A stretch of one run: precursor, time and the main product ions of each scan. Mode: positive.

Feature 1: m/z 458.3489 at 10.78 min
m/z: 85.1015, 87.0443, 89.0600, 91.0545, 93.0702, 119.0495, 119.0858, 121.0650, 133.0862, 135.0807, 147.0809, 149.0965, 163.1123, 165.0915, 177.1130, 209.1177, 227.1284, 247.2064, 291.2324, 315.1808, 441.3219, 447.3469
relative abundance: 0.136, 0.044, 0.901, 0.056, 0.139, 0.036, 0.039, 1.000, 0.705, 0.162, 0.127, 0.083, 0.065, 0.613, 0.102, 0.239, 0.067, 0.077, 0.176, 0.995, 0.166, 0.043

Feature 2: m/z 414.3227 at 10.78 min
m/z: 81.0702, 85.1015, 89.0600, 91.0543, 93.0701, 95.0859, 107.0857, 121.0651, 133.0863, 135.0806, 147.0808, 165.0915, 177.1128, 183.1022, 209.1178, 227.1278, 247.2062, 271.1546, 291.2323, 396.3646, 397.2942, 414.3173
relative abundance: 0.035, 0.114, 0.596, 0.041, 0.143, 0.048, 0.036, 0.954, 0.319, 0.058, 0.085, 0.561, 0.076, 0.064, 0.151, 0.033, 0.034, 1.000, 0.072, 0.030, 0.081, 0.122

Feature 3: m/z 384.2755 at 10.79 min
m/z: 105.0701, 117.0548, 121.0650, 133.0650, 135.0806, 149.0602, 149.0964, 165.0914, 177.0914, 255.1231
relative abundance: 0.022, 1.000, 0.066, 0.064, 0.033, 0.020, 0.120, 0.034, 0.126, 0.427

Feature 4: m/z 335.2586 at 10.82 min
m/z: 81.0703, 95.0858, 105.0703, 107.0857, 109.1015, 119.0858, 121.1015, 123.1172, 125.0965, 133.1015, 135.1171, 137.0964, 151.1485, 159.0808, 159.1170, 187.1491, 219.1387, 243.2115, 247.1701, 275.2375, 285.2583, 303.1969
relative abundance: 0.235, 0.570, 0.267, 0.128, 0.165, 0.252, 0.141, 0.087, 0.164, 0.116, 0.084, 0.111, 0.165, 0.127, 0.123, 0.103, 0.219, 0.424, 0.229, 1.000, 0.094, 0.134

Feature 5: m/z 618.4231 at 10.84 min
m/z: 87.0443, 89.0600, 117.0549, 121.0651, 133.0862, 135.0808, 147.0808, 161.0813, 163.1121, 165.0914, 209.1178, 247.2062, 291.2322, 335.2585, 618.4238
relative abundance: 0.073, 0.048, 1.000, 0.076, 0.031, 0.023, 0.046, 0.100, 0.025, 0.058, 0.021, 0.111, 0.141, 0.021, 0.143

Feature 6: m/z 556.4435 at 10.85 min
m/z: 85.1015, 87.0444, 89.0600, 97.1014, 99.1171, 111.1172, 117.0913, 133.0863, 169.1956, 177.1127, 213.2219, 221.1391, 257.2481, 283.1754, 301.2743, 371.2289, 447.3487, 539.4167
relative abundance: 0.174, 0.048, 1.000, 0.038, 0.024, 0.033, 0.068, 0.583, 0.021, 0.183, 0.024, 0.029, 0.085, 0.024, 0.045, 0.053, 0.025, 0.092

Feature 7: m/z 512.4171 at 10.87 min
m/z: 85.1015, 87.0444, 89.0600, 97.1015, 99.1171, 111.1172, 117.0913, 133.0863, 169.1955, 177.1127, 213.2218, 221.1389, 239.1498, 257.2480, 283.1757, 301.2741, 327.2021, 495.3904
relative abundance: 0.175, 0.040, 1.000, 0.043, 0.030, 0.032, 0.049, 0.562, 0.026, 0.175, 0.026, 0.029, 0.022, 0.081, 0.021, 0.052, 0.087, 0.132

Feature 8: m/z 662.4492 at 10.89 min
m/z: 85.1015, 87.0444, 89.0600, 117.0549, 121.0651, 131.0706, 133.0862, 135.0807, 147.0808, 149.0965, 161.0814, 165.0915, 247.2062, 291.2323, 662.4495
relative abundance: 0.086, 0.074, 0.052, 1.000, 0.063, 0.021, 0.034, 0.021, 0.046, 0.030, 0.113, 0.042, 0.105, 0.135, 0.123

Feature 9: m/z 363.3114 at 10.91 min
m/z: 85.1015, 89.0600, 97.1016, 107.0704, 133.0862, 151.0970, 177.1126, 195.1232, 251.0473, 363.3115
relative abundance: 0.170, 1.000, 0.027, 0.058, 0.367, 0.054, 0.070, 0.200, 0.026, 0.051

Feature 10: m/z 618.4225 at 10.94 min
m/z: 85.1015, 87.0443, 89.0600, 117.0549, 121.0651, 131.0707, 133.0863, 135.0807, 147.0808, 149.0964, 161.0813, 163.1121, 165.0915, 209.1177, 247.2062, 291.2322, 335.2588, 618.4230
relative abundance: 0.071, 0.066, 0.049, 1.000, 0.097, 0.020, 0.033, 0.048, 0.059, 0.060, 0.102, 0.023, 0.058, 0.023, 0.068, 0.126, 0.021, 0.097

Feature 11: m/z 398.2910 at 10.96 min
m/z: 85.1015, 105.0701, 117.0549, 121.0651, 133.0651, 135.0808, 149.0603, 149.0965, 165.0915, 177.0915, 255.1233
relative abundance: 0.086, 0.023, 1.000, 0.070, 0.064, 0.032, 0.021, 0.119, 0.030, 0.119, 0.338

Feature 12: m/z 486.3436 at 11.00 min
m/z: 85.1015, 87.0443, 117.0549, 121.0650, 135.0807, 147.0807, 149.0965, 161.0813, 165.0915, 197.1176, 209.1178, 247.2062, 291.2321, 343.1760, 486.3433
relative abundance: 0.061, 0.033, 1.000, 0.171, 0.047, 0.037, 0.048, 0.092, 0.101, 0.028, 0.072, 0.044, 0.071, 0.067, 0.046

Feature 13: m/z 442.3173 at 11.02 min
m/z: 85.1015, 87.0443, 117.0549, 121.0651, 135.0807, 147.0808, 149.0964, 153.0913, 161.0814, 165.0915, 221.1181, 247.2062, 291.2322, 299.1492
relative abundance: 0.062, 0.071, 1.000, 0.130, 0.038, 0.021, 0.024, 0.022, 0.031, 0.122, 0.039, 0.028, 0.052, 0.157

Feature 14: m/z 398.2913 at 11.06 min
m/z: 85.1015, 105.0702, 117.0549, 121.0651, 133.0651, 135.0808, 149.0966, 165.0915, 177.0916, 255.1234
relative abundance: 0.094, 0.030, 1.000, 0.073, 0.068, 0.038, 0.117, 0.027, 0.113, 0.294

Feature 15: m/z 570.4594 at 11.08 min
m/z: 83.0858, 85.1015, 87.0444, 89.0600, 97.1014, 99.1168, 111.1171, 117.0911, 133.0863, 177.1128, 183.2113, 221.1390, 227.2012, 271.2639, 283.1749, 315.2895, 371.2290, 553.4345, 570.4639
relative abundance: 0.029, 0.135, 0.063, 1.000, 0.042, 0.024, 0.039, 0.057, 0.588, 0.200, 0.024, 0.026, 0.233, 0.058, 0.026, 0.038, 0.057, 0.094, 0.021

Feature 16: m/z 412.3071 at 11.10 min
m/z: 85.1015, 87.0443, 93.0700, 105.0701, 117.0549, 121.0652, 133.0650, 135.0809, 149.0965, 165.0919, 177.0914, 255.1232, 363.2534, 380.2609
relative abundance: 0.210, 0.022, 0.022, 0.031, 1.000, 0.074, 0.058, 0.049, 0.118, 0.028, 0.125, 0.362, 0.054, 0.023

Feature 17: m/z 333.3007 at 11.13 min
m/z: 83.0859, 85.1015, 89.0600, 97.1013, 107.0706, 133.0863, 151.0969
relative abundance: 0.024, 0.166, 1.000, 0.022, 0.063, 0.197, 0.402

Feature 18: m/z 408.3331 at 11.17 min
m/z: 85.1015, 87.0443, 89.0600, 103.0755, 117.0549, 147.1023, 161.0815, 163.0968, 191.0923, 223.1183, 257.2478, 391.3058
relative abundance: 0.082, 0.042, 0.161, 0.028, 1.000, 0.029, 0.035, 0.064, 0.021, 0.176, 0.037, 0.020

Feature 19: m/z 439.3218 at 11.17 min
m/z: 95.0858, 109.1014, 111.0806, 125.0964, 139.0758, 149.1328, 151.1484, 167.1434, 195.1382, 213.1279, 243.1381, 257.1899, 297.1852, 325.2519, 326.1882, 327.1957, 353.2484, 383.2595, 439.3219
relative abundance: 0.035, 0.068, 0.024, 0.031, 0.029, 0.037, 0.030, 0.035, 0.069, 0.032, 0.035, 0.025, 0.233, 0.021, 0.044, 0.066, 1.000, 0.022, 0.520

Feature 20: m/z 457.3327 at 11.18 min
m/z: 81.0701, 89.0597, 93.0702, 95.0857, 105.0700, 107.0855, 109.1018, 121.0651, 121.1017, 122.0680, 125.0958, 133.0863, 133.1015, 149.0969, 165.0913, 271.1555, 272.1573, 297.1849, 353.2481, 400.0156, 432.9334, 439.3222
relative abundance: 0.055, 0.081, 0.083, 0.157, 0.049, 0.057, 0.060, 0.138, 0.066, 0.047, 0.058, 0.045, 0.053, 0.047, 0.068, 0.081, 0.235, 0.074, 0.908, 0.044, 0.047, 1.000

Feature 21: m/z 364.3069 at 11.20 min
m/z: 85.1014, 87.0444, 89.0599, 103.0391, 103.0756, 107.0705, 117.0549, 119.0707, 151.0971, 179.0919, 323.2409, 347.2810, 364.3066
relative abundance: 0.058, 0.065, 0.063, 0.025, 0.068, 0.048, 1.000, 0.038, 0.024, 0.225, 0.150, 0.042, 0.087

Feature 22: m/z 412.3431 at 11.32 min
m/z: 109.1013, 198.1494, 226.2172, 227.2013, 230.1757, 412.3426
relative abundance: 0.020, 0.200, 0.236, 0.153, 1.000, 0.208

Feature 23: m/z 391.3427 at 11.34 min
m/z: 83.0859, 85.1015, 89.0600, 97.1014, 107.0705, 133.0862, 151.0968, 177.1125, 195.1232, 391.3430
relative abundance: 0.025, 0.170, 1.000, 0.035, 0.074, 0.381, 0.064, 0.062, 0.215, 0.046

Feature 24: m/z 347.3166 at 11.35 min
m/z: 83.0859, 85.1015, 89.0599, 97.1015, 107.0705, 133.0862, 151.0968
relative abundance: 0.020, 0.161, 1.000, 0.024, 0.055, 0.181, 0.285

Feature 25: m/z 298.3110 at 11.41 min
m/z: 87.0441, 91.9264, 105.0694, 118.1357, 135.8457, 152.0358, 172.1693, 175.0954, 298.3102
relative abundance: 0.017, 0.029, 0.017, 0.018, 0.015, 0.019, 0.030, 0.020, 1.000

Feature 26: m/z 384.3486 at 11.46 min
m/z: 81.0703, 83.0859, 85.1014, 93.0703, 95.0857, 97.0651, 97.1014, 100.0759, 107.0859, 109.1014, 111.0807, 111.1171, 114.0918, 121.1014, 123.1170, 128.1072, 135.1171, 149.1328, 163.1485, 303.3050, 321.3157, 338.3423
relative abundance: 0.170, 0.284, 0.079, 0.075, 0.200, 0.085, 0.318, 0.083, 0.073, 0.158, 0.078, 0.146, 0.098, 0.127, 0.090, 0.076, 0.159, 0.113, 0.079, 0.248, 0.321, 1.000

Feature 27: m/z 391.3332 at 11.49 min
m/z: 97.0400, 149.0237, 179.1183, 195.1496, 277.2278, 350.2602, 391.3330
relative abundance: 0.124, 0.026, 0.141, 0.391, 0.693, 0.015, 1.000

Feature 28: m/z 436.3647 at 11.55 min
m/z: 85.1014, 87.0443, 89.0599, 103.0756, 112.1123, 117.0548, 161.0812, 163.0968, 223.1181, 225.1967, 285.2789
relative abundance: 0.071, 0.055, 0.130, 0.026, 0.096, 1.000, 0.031, 0.065, 0.151, 0.031, 0.025

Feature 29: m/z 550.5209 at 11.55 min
m/z: 79.0547, 81.0702, 82.0655, 91.0544, 93.0700, 94.0654, 95.0857, 96.0810, 105.0701, 109.1015, 119.0858, 121.1014, 133.1015, 250.2533, 256.2640, 262.2534, 276.2689, 280.2638, 500.4839, 518.4945
relative abundance: 0.022, 0.037, 0.022, 0.028, 0.032, 0.093, 0.045, 0.030, 0.028, 0.024, 0.036, 0.031, 0.032, 0.060, 0.069, 1.000, 0.157, 0.124, 0.031, 0.092

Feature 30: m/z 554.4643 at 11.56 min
m/z: 83.0859, 85.1016, 87.0445, 89.0600, 97.1014, 111.1173, 117.0914, 125.1328, 133.0863, 177.1127, 221.1384, 239.1495, 299.2942, 327.2020, 343.3226, 447.3495, 537.4387
relative abundance: 0.052, 0.166, 0.037, 1.000, 0.064, 0.038, 0.050, 0.021, 0.583, 0.174, 0.024, 0.022, 0.051, 0.098, 0.035, 0.044, 0.120

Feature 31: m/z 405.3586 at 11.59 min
m/z: 83.0860, 85.1015, 89.0600, 97.1014, 107.0707, 133.0862, 151.0969, 177.1125, 195.1231, 405.3596
relative abundance: 0.045, 0.201, 1.000, 0.042, 0.077, 0.387, 0.058, 0.086, 0.201, 0.045

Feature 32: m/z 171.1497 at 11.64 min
m/z: 83.0858, 89.0712, 171.1496
relative abundance: 0.103, 0.712, 1.000

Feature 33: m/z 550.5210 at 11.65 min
m/z: 79.0545, 81.0701, 83.0855, 91.0543, 93.0699, 94.0654, 95.0858, 105.0699, 107.0859, 109.1013, 119.0859, 121.1014, 133.1015, 250.2536, 256.2635, 262.2534, 276.2689, 280.2642, 294.2791, 500.4833, 518.4943, 532.5084
relative abundance: 0.030, 0.037, 0.021, 0.030, 0.039, 0.079, 0.054, 0.025, 0.024, 0.027, 0.039, 0.028, 0.024, 0.047, 0.071, 1.000, 0.356, 0.126, 0.041, 0.023, 0.065, 0.021

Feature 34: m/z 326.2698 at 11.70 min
m/z: 79.0546, 81.0702, 93.0701, 94.0653, 95.0857, 96.0810, 105.0698, 109.1016, 119.0864, 121.1016, 133.1018, 138.0921, 147.0810, 170.1180, 182.1907, 231.2128, 234.2215, 261.8950, 285.2974, 294.2444, 308.2594, 326.2718
relative abundance: 0.067, 0.137, 0.137, 0.057, 0.495, 0.472, 0.040, 0.049, 0.036, 0.037, 0.042, 0.261, 0.048, 0.861, 0.310, 0.043, 0.048, 0.117, 0.046, 0.047, 0.442, 1.000

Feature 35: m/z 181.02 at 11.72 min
m/z: 98.9614, 111.9684, 116.9721, 139.9882, 148.9621, 171.9780
relative abundance: 0.068, 0.027, 1.000, 0.490, 0.195, 0.062

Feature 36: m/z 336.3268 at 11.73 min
m/z: 79.0546, 81.0702, 83.0858, 93.0700, 95.0857, 97.0650, 97.1013, 100.0760, 105.0702, 107.0857, 109.1015, 119.0858, 121.1014, 123.1168, 133.1013, 135.1171, 147.1170, 149.1331, 161.1331, 301.2894, 319.3002, 336.3251
relative abundance: 0.170, 0.938, 0.616, 0.258, 1.000, 0.177, 0.443, 0.197, 0.170, 0.268, 0.707, 0.193, 0.368, 0.365, 0.339, 0.270, 0.227, 0.175, 0.257, 0.494, 0.767, 0.299

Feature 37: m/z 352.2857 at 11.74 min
m/z: 81.0702, 95.0856, 121.1018, 126.1279, 173.0812, 212.1655, 252.1964
relative abundance: 0.170, 0.207, 0.197, 0.442, 0.274, 0.443, 1.000

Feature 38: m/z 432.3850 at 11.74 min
m/z: 81.0702, 83.0858, 89.0602, 91.0547, 93.0701, 97.1015, 98.0967, 105.0701, 107.0861, 109.1017, 110.0966, 121.1012, 133.1014, 149.1337, 150.1282, 151.1120, 168.1387, 247.2433, 265.2541, 282.2792, 285.0107
relative abundance: 0.084, 0.022, 0.033, 0.078, 1.000, 0.061, 0.032, 0.067, 0.037, 0.030, 0.150, 0.033, 0.826, 0.021, 0.155, 0.659, 0.394, 0.032, 0.039, 0.181, 0.021

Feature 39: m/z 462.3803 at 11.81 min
m/z: 81.0702, 83.0858, 85.0652, 111.1171, 123.1167, 141.1278, 199.1696, 447.3467
relative abundance: 0.025, 0.045, 0.048, 1.000, 0.058, 0.169, 0.287, 0.032

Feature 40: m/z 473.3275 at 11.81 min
m/z: 81.0700, 93.0701, 95.0492, 95.0855, 99.0806, 107.0859, 113.0598, 131.0861, 135.0810, 137.0967, 151.1122, 153.0914, 165.1275, 177.0911, 195.1021, 203.1438, 205.1594, 215.1431, 219.1389, 221.1914, 285.2217, 303.2324
relative abundance: 0.114, 0.114, 0.472, 0.120, 0.327, 0.100, 0.134, 0.096, 0.279, 0.119, 0.472, 0.224, 0.115, 0.335, 0.869, 0.278, 0.337, 0.247, 0.136, 0.093, 0.384, 1.000

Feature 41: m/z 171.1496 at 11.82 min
m/z: 83.0859, 89.0712, 171.1495
relative abundance: 0.112, 0.702, 1.000

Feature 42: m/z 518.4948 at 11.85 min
m/z: 81.0703, 93.0701, 94.0656, 95.0858, 105.0702, 119.0860, 238.0944, 250.2544, 256.2647, 262.2535, 280.2645, 500.4847
relative abundance: 0.031, 0.022, 0.096, 0.054, 0.024, 0.024, 0.021, 0.064, 0.033, 1.000, 0.148, 0.080

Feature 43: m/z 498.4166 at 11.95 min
m/z: 81.0702, 83.0859, 91.0544, 93.0701, 95.0858, 97.1014, 105.0702, 107.0858, 109.1014, 111.1169, 121.1014, 123.1171, 133.1015, 147.1169, 151.1121, 163.1483, 169.1226, 245.2264, 263.2378, 281.2473, 299.2578, 481.3898
relative abundance: 0.434, 0.296, 0.178, 0.500, 0.340, 0.324, 0.207, 0.276, 0.526, 0.161, 0.142, 0.323, 1.000, 0.174, 0.726, 0.150, 0.285, 0.409, 0.481, 0.138, 0.340, 0.660

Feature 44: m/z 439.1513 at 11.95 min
m/z: 371.1638
relative abundance: 1.000

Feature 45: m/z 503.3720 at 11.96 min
m/z: 83.0168, 133.0862, 167.0556, 295.9804, 297.0577, 299.0614, 325.2715, 339.0666, 344.9769, 450.5133, 503.3742
relative abundance: 0.023, 0.038, 0.050, 0.029, 0.027, 0.169, 0.031, 0.036, 0.036, 0.030, 1.000

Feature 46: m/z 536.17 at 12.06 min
m/z: 91.0576, 149.0452, 167.0558, 221.0848, 223.0642, 225.0435, 239.0955, 281.0511, 283.0308, 299.0620, 344.9773, 359.0294, 415.0376, 503.1084
relative abundance: 0.152, 0.131, 0.338, 0.026, 0.043, 0.055, 0.088, 0.100, 0.075, 1.000, 0.177, 0.085, 0.116, 0.031

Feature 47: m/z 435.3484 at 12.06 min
m/z: 81.0704, 95.0857, 107.0859, 109.1017, 111.1173, 119.0860, 121.1017, 123.1173, 131.0860, 133.1016, 135.1177, 147.1173, 159.0807, 191.1078, 299.2727, 301.2894, 305.2843, 325.2907, 385.3109, 399.3277, 403.3218, 417.3366
relative abundance: 0.408, 0.516, 0.312, 0.296, 0.122, 0.136, 0.253, 0.235, 0.143, 0.266, 0.116, 0.239, 0.133, 0.110, 0.231, 0.445, 0.393, 0.361, 0.117, 1.000, 0.140, 0.409

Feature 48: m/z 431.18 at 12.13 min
m/z: 90.9769, 98.0603, 158.9645, 161.1333, 162.1362, 187.1487, 226.2165, 226.9521, 248.2015, 249.2043, 312.3003, 415.1470, 416.1556, 431.1799
relative abundance: 0.244, 0.005, 0.206, 0.024, 0.016, 0.007, 0.005, 0.193, 0.046, 0.057, 0.017, 0.034, 0.022, 1.000

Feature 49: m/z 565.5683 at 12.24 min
m/z: 281.2955, 282.2794, 299.3059, 309.3267, 310.3107, 327.3375, 565.5681
relative abundance: 0.313, 1.000, 0.201, 0.304, 0.984, 0.207, 0.121

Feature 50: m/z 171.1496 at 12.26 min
m/z: 83.0859, 89.0712, 171.1496
relative abundance: 0.113, 0.696, 1.000

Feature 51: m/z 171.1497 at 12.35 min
m/z: 83.0858, 89.0712, 171.1496
relative abundance: 0.106, 0.697, 1.000

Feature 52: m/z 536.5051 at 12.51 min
m/z: 79.0545, 80.0499, 81.0702, 82.0654, 91.0544, 93.0701, 94.0654, 95.0858, 96.0810, 105.0702, 119.0860, 122.0967, 133.1017, 262.2534, 280.2641, 298.2299, 299.0617, 518.4959
relative abundance: 0.045, 0.091, 0.042, 0.062, 0.053, 0.058, 0.439, 0.036, 0.082, 0.044, 0.058, 0.032, 0.050, 1.000, 0.123, 0.040, 0.058, 0.073

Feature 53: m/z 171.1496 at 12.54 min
m/z: 83.0859, 89.0712, 171.1496
relative abundance: 0.104, 0.712, 1.000

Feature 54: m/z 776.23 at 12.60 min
m/z: 91.0576, 149.0451, 167.0559, 223.0643, 225.0436, 227.0228, 239.0956, 268.9789, 281.0508, 283.0310, 285.0100, 297.0823, 299.0620, 303.0206, 342.9979, 344.9776, 355.0708, 359.0294, 371.1022, 373.0820, 415.0378, 429.0897
relative abundance: 0.860, 0.120, 0.309, 0.328, 0.320, 0.064, 0.061, 0.130, 0.101, 0.062, 0.741, 0.083, 0.947, 0.089, 0.062, 0.061, 1.000, 0.688, 0.263, 0.114, 0.052, 0.255

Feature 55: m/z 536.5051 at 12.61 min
m/z: 79.0546, 80.0498, 81.0702, 82.0654, 91.0543, 93.0702, 94.0654, 95.0857, 96.0809, 105.0702, 119.0859, 133.1015, 262.2534, 280.2641, 299.0634, 518.4971
relative abundance: 0.036, 0.080, 0.040, 0.050, 0.035, 0.040, 0.404, 0.049, 0.062, 0.032, 0.031, 0.045, 1.000, 0.134, 0.041, 0.075

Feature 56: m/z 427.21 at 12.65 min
m/z: 78.9131, 90.9769, 92.0472, 142.9388, 232.2052, 243.2749, 253.1357, 347.2563, 385.1808, 386.1820, 427.2110
relative abundance: 0.018, 0.019, 0.017, 0.162, 0.019, 0.019, 0.018, 0.021, 0.023, 0.400, 1.000

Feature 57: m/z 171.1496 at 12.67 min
m/z: 83.0859, 89.0712, 171.1496
relative abundance: 0.109, 0.722, 1.000

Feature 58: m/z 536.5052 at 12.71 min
m/z: 79.0548, 80.0499, 81.0703, 82.0656, 91.0546, 93.0704, 94.0655, 95.0859, 96.0810, 105.0703, 108.0811, 119.0860, 133.1011, 262.2536, 280.2644, 299.0624, 518.4957
relative abundance: 0.036, 0.121, 0.054, 0.059, 0.044, 0.053, 0.440, 0.035, 0.062, 0.041, 0.031, 0.054, 0.054, 1.000, 0.139, 0.034, 0.053

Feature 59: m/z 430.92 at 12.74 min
m/z: 90.9769, 158.9646, 226.9522
relative abundance: 1.000, 0.823, 0.734

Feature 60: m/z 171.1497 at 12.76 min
m/z: 83.0859, 89.0713, 171.1497
relative abundance: 0.107, 0.687, 1.000

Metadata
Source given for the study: environmental samples
MS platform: Q Exactive
Study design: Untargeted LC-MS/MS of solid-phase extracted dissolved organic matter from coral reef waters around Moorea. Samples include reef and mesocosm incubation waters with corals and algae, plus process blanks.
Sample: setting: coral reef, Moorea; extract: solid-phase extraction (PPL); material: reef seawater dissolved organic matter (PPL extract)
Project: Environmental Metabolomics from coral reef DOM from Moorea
